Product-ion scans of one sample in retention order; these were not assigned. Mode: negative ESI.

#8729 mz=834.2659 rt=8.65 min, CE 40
strong (>30%): 300.9889 712.2125
medium (5-30%): 68.9284 295.8737 300.9559 508.7099

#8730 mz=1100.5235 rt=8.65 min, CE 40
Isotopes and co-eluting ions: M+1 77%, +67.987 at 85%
strong (>30%): 300.9677 301.0101 711.3335
medium (5-30%): 408.3637 415.7650 510.5142 515.4296

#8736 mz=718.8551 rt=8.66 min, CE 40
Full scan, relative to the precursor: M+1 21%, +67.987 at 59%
strong (>30%): 300.9942
medium (5-30%): 224.1742 345.7824 709.4766

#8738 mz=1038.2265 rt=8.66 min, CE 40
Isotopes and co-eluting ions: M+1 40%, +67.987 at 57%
strong (>30%): 300.9734 301.0165 344.0909
medium (5-30%): 765.6133

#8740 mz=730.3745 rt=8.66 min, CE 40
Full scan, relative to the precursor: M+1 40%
strong (>30%): 301.0016 713.1655
medium (5-30%): 219.2011 226.7506 235.9048 300.9601 363.9481 647.1249

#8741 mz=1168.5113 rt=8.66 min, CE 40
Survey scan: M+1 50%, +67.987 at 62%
strong (>30%): 214.7612 300.9836
medium (5-30%): 101.9528 112.9860 115.1382 162.1093 310.2595 358.1188 472.7245 508.8171 521.9401

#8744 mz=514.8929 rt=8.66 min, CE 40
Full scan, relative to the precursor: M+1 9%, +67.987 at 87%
strong (>30%): 146.9603 174.9555 242.9432
medium (5-30%): 300.9798 310.9308 454.2913
weak (<5%): 174.9306 229.2093 301.0219 378.9229

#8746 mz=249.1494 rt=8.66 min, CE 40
strong (>30%): 112.9845
medium (5-30%): 205.1594 249.1496
weak (<5%): 180.9726 215.1051

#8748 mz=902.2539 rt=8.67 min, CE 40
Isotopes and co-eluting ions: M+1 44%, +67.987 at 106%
strong (>30%): 300.9808
medium (5-30%): 156.1948 567.4164 684.6980

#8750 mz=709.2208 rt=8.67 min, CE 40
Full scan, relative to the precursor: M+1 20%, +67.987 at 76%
strong (>30%): 279.2382 300.9889
medium (5-30%): 114.0759 368.2620 371.3958

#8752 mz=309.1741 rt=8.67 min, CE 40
strong (>30%): 96.9589 104.9528 309.1741
medium (5-30%): 110.9754 204.9902 209.1197 240.9916 268.9853 288.9896 300.9678 301.0112
weak (<5%): 79.9566 112.9853 172.9415 188.9814 224.9971 240.9341

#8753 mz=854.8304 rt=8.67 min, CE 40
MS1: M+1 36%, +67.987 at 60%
strong (>30%): 168.1965 300.9787 301.0294 388.2559
medium (5-30%): 71.9680 114.1128 160.0127 196.8917 242.1217 402.7515

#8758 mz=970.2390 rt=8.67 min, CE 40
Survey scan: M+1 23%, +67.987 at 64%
strong (>30%): 213.5725
medium (5-30%): 132.7565 300.9666 301.0083 668.8835
weak (<5%): 76.2879 107.2464 109.3403 126.4527 146.2099

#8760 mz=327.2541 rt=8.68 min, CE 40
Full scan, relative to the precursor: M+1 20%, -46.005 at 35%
strong (>30%): 309.2437 327.2543
medium (5-30%): 102.9476 146.9378 190.9301 265.2521 266.9900 300.9995
weak (<5%): 101.0345 131.8763 168.1778 190.9941 218.9890 240.9906 301.3022 306.9844

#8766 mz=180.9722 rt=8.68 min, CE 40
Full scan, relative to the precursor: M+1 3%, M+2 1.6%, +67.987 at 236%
strong (>30%): 112.9844
weak (<5%): 59.0126 71.0126 89.0232 101.0232 166.0262

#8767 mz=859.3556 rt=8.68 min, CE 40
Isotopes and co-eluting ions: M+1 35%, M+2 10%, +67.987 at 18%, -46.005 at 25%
strong (>30%): 112.9856 300.9717 301.0154 710.1500
medium (5-30%): 71.1014 78.9583 160.9019 421.2796

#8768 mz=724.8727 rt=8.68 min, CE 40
strong (>30%): 59.0128 279.2366 280.2393 300.9672 301.0114 397.1422 713.4330
medium (5-30%): 331.2654 331.3091 353.8641 398.1413 415.1501 444.9416 556.2407 661.2418

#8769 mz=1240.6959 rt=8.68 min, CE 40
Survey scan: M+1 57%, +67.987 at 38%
strong (>30%): 214.2099 214.2363 502.2959
medium (5-30%): 227.9113 248.1214 267.2352 277.2155 300.9714 301.0115 345.1892 868.8397

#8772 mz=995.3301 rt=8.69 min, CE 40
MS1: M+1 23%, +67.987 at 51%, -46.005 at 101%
strong (>30%): 301.0048 709.9804
medium (5-30%): 524.5537 552.7106 758.8160 784.7012

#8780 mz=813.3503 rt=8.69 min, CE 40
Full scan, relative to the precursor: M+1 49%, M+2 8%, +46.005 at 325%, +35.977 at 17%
strong (>30%): 300.9940
medium (5-30%): 58.9300 140.8631 178.8273 183.9026 210.2094 277.1822 279.2338 301.0258 600.0961 710.2118

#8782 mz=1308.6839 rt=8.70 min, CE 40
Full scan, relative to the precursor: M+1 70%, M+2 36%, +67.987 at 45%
strong (>30%): 300.9724 301.0155 710.5247
medium (5-30%): 462.3799 592.6299 647.9744 710.4020

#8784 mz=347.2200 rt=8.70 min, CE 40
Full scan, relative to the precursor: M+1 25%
strong (>30%): 279.2330 347.2202
medium (5-30%): 300.9614 301.0023 326.9908
weak (<5%): 51.9520 55.9608 144.0498 274.8335 306.9831

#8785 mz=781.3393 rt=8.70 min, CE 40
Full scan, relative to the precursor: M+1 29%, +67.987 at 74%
strong (>30%): 301.0068 710.3323
medium (5-30%): 254.9688 300.9651 405.7635 489.0620 506.9693

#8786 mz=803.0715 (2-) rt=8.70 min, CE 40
strong (>30%): 255.2329 279.2334 742.5397 803.0719
medium (5-30%): 202.8732 221.6998 221.7207 277.2177 279.2005 300.9656 301.0140 728.0869 743.5466 756.0712 882.6934
weak (<5%): 152.9937 296.4815 912.4464

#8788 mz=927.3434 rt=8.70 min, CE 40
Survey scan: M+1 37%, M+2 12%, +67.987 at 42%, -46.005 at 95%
strong (>30%): 300.9767 710.1689
medium (5-30%): 102.0130 131.8519 254.0823 858.1697

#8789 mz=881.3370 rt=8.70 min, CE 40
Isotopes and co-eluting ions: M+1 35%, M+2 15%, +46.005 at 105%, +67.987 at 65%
strong (>30%): 300.9900
medium (5-30%): 79.0916 533.4026 597.3319 600.6121

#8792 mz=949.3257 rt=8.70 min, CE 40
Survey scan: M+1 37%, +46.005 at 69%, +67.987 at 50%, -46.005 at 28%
strong (>30%): 300.9684 301.0124 710.0083
medium (5-30%): 84.9182 516.8430 609.8849 854.3697

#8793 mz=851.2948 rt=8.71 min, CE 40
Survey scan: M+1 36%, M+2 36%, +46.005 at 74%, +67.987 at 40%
strong (>30%): 300.9609 301.0022
medium (5-30%): 99.9194 124.0778 298.7354 332.1351 342.7153 444.5202 710.0471 806.5021

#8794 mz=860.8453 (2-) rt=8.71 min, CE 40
strong (>30%): 152.9942 241.0114 279.2325 280.2370 281.2482 282.2509 300.9623 301.0044 709.9308
medium (5-30%): 154.3431 169.3054 279.0259 335.7414 524.7145 545.0063

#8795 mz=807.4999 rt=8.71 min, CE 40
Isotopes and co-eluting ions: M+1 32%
strong (>30%): 216.2548
medium (5-30%): 78.9586 216.2291 277.9365 300.9822

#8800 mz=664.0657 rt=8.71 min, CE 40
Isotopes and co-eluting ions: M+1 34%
strong (>30%): 214.7654 664.0673
medium (5-30%): 184.0393 214.7917 221.0626 300.9786 301.0141
weak (<5%): 58.9047 77.1117 301.0565 425.1550 469.9425 613.0643

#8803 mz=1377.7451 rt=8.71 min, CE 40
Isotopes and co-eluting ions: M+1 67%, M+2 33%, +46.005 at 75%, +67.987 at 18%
strong (>30%): 301.0022 397.1363 437.1262 699.3527
medium (5-30%): 121.1359 321.1452 405.3433 419.1163 541.0964 710.4639 1085.3885 1291.8663

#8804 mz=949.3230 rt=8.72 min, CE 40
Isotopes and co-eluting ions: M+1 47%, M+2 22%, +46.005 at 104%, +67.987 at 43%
strong (>30%): 300.9882
medium (5-30%): 118.9110 154.0614 292.1378 306.8838 507.0240 675.0062 716.4258

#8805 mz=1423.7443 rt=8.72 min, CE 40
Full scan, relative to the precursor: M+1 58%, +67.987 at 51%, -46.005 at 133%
strong (>30%): 300.9809 710.1891
medium (5-30%): 244.0276 680.2539 738.1589 1260.9889

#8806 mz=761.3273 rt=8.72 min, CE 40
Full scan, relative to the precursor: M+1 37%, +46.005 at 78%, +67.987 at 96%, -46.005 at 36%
strong (>30%): 300.9690 301.0129 710.8747
medium (5-30%): 102.8603 156.9194 193.1316 210.1926 288.0479 383.3297 639.6243

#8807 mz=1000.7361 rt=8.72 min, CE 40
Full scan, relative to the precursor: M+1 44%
strong (>30%): 279.2335 300.9675 301.0113 710.2659 1000.7421
medium (5-30%): 78.9579 97.0489 172.8780 396.1505 566.1077 625.0168 916.9096

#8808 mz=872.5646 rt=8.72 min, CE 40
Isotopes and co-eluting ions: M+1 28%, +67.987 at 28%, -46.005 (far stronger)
strong (>30%): 300.9967
medium (5-30%): 109.9883 133.0121 417.9900 569.3766 710.2643

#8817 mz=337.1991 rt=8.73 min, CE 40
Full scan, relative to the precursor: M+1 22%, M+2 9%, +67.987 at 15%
strong (>30%): 269.2123
medium (5-30%): 71.0491 225.2221 251.2014 293.2482 300.9807
weak (<5%): 197.1917 223.2094 269.1812 296.9976 316.9894

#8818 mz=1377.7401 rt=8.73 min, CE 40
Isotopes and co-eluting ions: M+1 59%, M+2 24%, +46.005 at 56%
strong (>30%): 300.9713 301.0139 437.1291 710.8522
medium (5-30%): 100.9635 134.9796 484.5674 498.0777 554.1273 699.3596 799.8442 1114.8187

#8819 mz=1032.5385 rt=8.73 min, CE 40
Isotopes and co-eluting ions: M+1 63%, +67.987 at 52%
strong (>30%): 112.9854 300.9473 301.0016
medium (5-30%): 437.7435 983.6501

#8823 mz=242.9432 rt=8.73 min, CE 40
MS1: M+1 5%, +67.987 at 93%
strong (>30%): 146.9602 174.9554
medium (5-30%): 118.9652
weak (<5%): 160.9759

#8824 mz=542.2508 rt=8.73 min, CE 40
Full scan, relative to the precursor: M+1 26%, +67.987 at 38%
strong (>30%): 78.9578 152.9950 542.2510
medium (5-30%): 105.9941 166.1369 192.9901 262.0150 268.7041 280.0230 300.9737 301.0134 362.8663 455.2263
weak (<5%): 51.0533 73.9624

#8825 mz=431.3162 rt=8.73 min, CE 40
strong (>30%): 78.9579 152.9950
weak (<5%): 96.9684 125.0960 150.9801 158.9779 171.0056

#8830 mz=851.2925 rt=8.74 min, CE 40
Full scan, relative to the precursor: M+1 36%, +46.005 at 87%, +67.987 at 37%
strong (>30%): 119.8963 300.9512 301.0098 618.5968 679.9839 710.5547

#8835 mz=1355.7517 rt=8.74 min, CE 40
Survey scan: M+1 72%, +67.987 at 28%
strong (>30%): 300.9970
medium (5-30%): 312.6730 315.6769 365.2869 397.1357 650.5832

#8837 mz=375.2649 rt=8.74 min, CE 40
strong (>30%): 96.0080 102.9557 375.2653
medium (5-30%): 112.9845 113.0357 170.9455 238.9348 301.0049 304.2694 354.9926
weak (<5%): 58.0289 67.9512 170.9900 278.2499 309.2140 314.9877 334.9966

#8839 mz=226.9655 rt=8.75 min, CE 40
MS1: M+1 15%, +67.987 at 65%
strong (>30%): 130.9826 158.9778 214.7642
medium (5-30%): 86.9932 92.9951 102.9877 114.9874 140.9955 142.9916 162.9999 178.9940 181.0729 206.9897
weak (<5%): 70.9979 114.9799 187.0007 207.0087 210.9768

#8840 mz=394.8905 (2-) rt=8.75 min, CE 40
strong (>30%): 114.0186 131.0450 146.9376 190.9278 376.2689
medium (5-30%): 58.0287 62.5464 70.0287 96.0078 102.9478 113.0346 115.0234 132.0498 279.2516 300.9669 301.0086 377.2751 710.3536

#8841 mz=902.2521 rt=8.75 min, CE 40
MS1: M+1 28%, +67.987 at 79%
strong (>30%): 300.9713 301.0368
medium (5-30%): 72.0447 135.9958 144.9655 280.9920

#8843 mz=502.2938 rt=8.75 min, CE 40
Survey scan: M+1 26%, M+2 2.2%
strong (>30%): 277.2173 502.2941
medium (5-30%): 78.9578 224.0691
weak (<5%): 152.9948 168.0417 242.0796 300.9769

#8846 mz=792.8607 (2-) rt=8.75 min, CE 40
strong (>30%): 112.9844 216.9098
medium (5-30%): 193.7092 300.9904 301.9733 395.8708 700.6898 758.9412

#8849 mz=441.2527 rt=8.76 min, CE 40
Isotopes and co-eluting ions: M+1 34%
strong (>30%): 96.9590 441.2527
medium (5-30%): 79.9559 146.9601 174.9552 304.9132
weak (<5%): 67.0137 122.9755 165.0567 301.0070

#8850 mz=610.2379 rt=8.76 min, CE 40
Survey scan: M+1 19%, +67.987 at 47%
strong (>30%): 78.9577 152.9950 300.9931 542.2512
medium (5-30%): 52.9176 63.0350 98.9702 301.0200 304.2902 396.4050 610.2447

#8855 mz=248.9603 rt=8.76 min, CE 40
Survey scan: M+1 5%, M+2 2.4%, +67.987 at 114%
strong (>30%): 112.9844
weak (<5%): 180.9722 205.1595

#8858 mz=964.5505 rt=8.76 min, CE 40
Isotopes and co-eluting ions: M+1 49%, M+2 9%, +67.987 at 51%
strong (>30%): 300.9969
medium (5-30%): 112.9853 433.8442 621.1317 644.6141 710.2366 749.1985

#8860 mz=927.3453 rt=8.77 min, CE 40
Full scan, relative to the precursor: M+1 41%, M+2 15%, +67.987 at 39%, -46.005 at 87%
strong (>30%): 300.9672 301.0120 710.5544
medium (5-30%): 93.8905 110.9403 254.7243 411.4473 512.5148 621.3149 663.6096 777.8384

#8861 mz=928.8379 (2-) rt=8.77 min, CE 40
strong (>30%): 215.0892
medium (5-30%): 171.6773 179.0564 209.7650 300.9734 301.0126 389.4882 389.5418 1429.4872

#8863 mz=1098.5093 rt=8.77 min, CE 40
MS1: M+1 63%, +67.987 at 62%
strong (>30%): 112.9856 122.1024 222.8251 300.8478 300.9566 301.0149 305.0790 510.5764 515.7191 598.0510 711.1571 711.4338 1032.6039

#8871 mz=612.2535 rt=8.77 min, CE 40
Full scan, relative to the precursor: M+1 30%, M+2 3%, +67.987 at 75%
strong (>30%): 215.9468 279.2328 476.2793
medium (5-30%): 70.9859 78.9585 109.9572 300.9852 417.8476 544.2722
weak (<5%): 237.2025

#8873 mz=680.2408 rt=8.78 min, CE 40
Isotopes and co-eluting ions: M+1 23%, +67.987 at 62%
strong (>30%): 279.2331 301.0112 476.2803
medium (5-30%): 112.9856 300.9677 544.2711

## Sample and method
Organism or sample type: Triticum aestivum
Mass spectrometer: Thermo Q Exactive HF-X Orbitrap
Preparation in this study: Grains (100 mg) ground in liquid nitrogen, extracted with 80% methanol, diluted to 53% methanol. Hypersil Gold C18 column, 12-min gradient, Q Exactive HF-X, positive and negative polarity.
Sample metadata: material: grain; extract: 80% methanol; strain: Zhoumai 22; method: negative polarity, C18; chromatography: Reversed phase; Thermo Hypersil GOLD C18 (100 x 2.1mm, 1.9um)
Project: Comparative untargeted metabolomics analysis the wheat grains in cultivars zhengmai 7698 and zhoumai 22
